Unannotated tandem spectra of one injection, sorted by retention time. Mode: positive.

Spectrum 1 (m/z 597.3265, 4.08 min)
597.3267   100 / 184.0731   22 / 86.0963   1

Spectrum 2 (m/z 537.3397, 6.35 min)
537.3377   100 / 125.0960   27 / 81.0698   22 /
67.0543   22 / 107.0853   22 / 201.1121   21 /
109.1011   19 / 321.2030   19 / 89.0594   19 /
95.0854   19 / 227.1275   18 / 97.1012   18 /
275.1990   17 / 83.0853   17 / 189.1122   17 /
93.0700   16 / 59.0494   16 / 133.1011   14 /
313.2739   13 / 155.0105   13 / 149.0965   13 /
55.0545   13 / 95.0490   12 / 111.0803   12 /
135.0805   12 / 97.0647   12 / 119.0855   12 /
121.1011   12

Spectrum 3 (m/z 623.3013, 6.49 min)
623.3019   100 / 95.0854   2 / 435.3260   2 /
109.1011   2 / 125.0959   2 / 81.0699   2 /
107.0854   2 / 227.1253   2 / 137.1326   1 /
93.0699   1 / 189.1127   1 / 83.0855   1 /
155.1425   1 / 89.0596   1 / 119.0857   1 /
69.0699   1 / 605.4235   1 / 97.1011   1 /
133.1012   1 / 135.1167   1 / 121.1009   1 /
123.0801   1 / 135.0807   1 / 111.0803   1 /
105.0700   1 / 215.1439   1 / 67.0541   1 /
55.0546   1

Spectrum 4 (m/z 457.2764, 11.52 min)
457.2769   100 / 219.2130   1 / 89.0596   1 /
64.9774   1 / 184.8894   1 / 157.0689   1 /
59.0605   1

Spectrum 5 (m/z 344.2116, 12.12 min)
344.2116   100 / 297.8917   13 / 320.9076   12 /
255.2314   7 / 239.8863   5 / 269.8969   5 /
209.8758   4 / 163.0751   3 / 105.0335   2 /
240.2314   2 / 321.9076   2 / 57.9350   2 /
298.8929   2 / 221.8754   2 / 211.8917   2 /
238.8784   2 / 302.8958   1 / 292.9132   1 /
279.8797   1 / 244.8923   1 / 164.0781   1 /
232.8921   1 / 229.9010   1 / 262.9018   1 /
329.1884   1 / 256.8892   1 / 270.8974   1 /
240.8847   1

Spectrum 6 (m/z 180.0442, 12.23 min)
116.9718   100 / 56.9650   94 / 139.9878   74 /
97.9913   47 / 113.9636   35 / 116.0018   26 /
111.9682   21 / 131.9742   18 / 139.0178   10 /
154.9900   9 / 129.9788   9 / 72.9370   8 /
157.9736   8 / 98.9611   7 / 148.9615   6 /
139.9641   6 / 152.9949   4 / 147.0439   4 /
171.9775   3 / 70.9417   3 / 57.9350   3 /
134.0124   3

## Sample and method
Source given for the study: built environment
Instrument: Q Exactive
Surface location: elevator_floorButton
Material: plastic surface swab
Setting: research building
Method: C18 positive ESI Q Exactive Plus
Extract: 50% ethanol
Dataset: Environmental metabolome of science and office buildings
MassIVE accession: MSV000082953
